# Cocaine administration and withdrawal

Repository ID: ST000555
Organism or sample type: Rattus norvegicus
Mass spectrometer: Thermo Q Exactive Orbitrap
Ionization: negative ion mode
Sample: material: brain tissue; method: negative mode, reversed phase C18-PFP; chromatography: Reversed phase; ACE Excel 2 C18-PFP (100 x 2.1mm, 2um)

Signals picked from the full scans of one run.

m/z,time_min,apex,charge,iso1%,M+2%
886.4,6.10,6.8e4,-,-,-
872.7,6.11,1.0e5,-,-,-
885.6,6.11,5.9e4,-,-,-
714.5,6.13,4.4e4,-,-,-
889.2,6.13,9.5e4,-,-,-
978.8,6.14,4.4e4,1,69,-
561.6,6.17,6.9e4,1,44,10
758.5,6.17,6.6e4,-,-,-
409.4,6.18,1.5e5,1,32,8
305.3,6.19,4.1e4,1,24,8
873.3,6.20,4.4e5,1,60,-
895.1,6.21,8.3e4,1,64,-
978.9,6.22,5.5e4,-,-,-
821.6,6.23,1.4e5,1,45,22
833.6,6.23,6.3e4,1,61,28
861.5,6.23,5.2e4,-,-,-
810.6,6.23,5.2e4,-,-,-
645.8,6.23,5.0e4,-,-,-
281.3,6.25,6.8e4,1,19,-
400.9,6.28,4.7e4,1,7,11
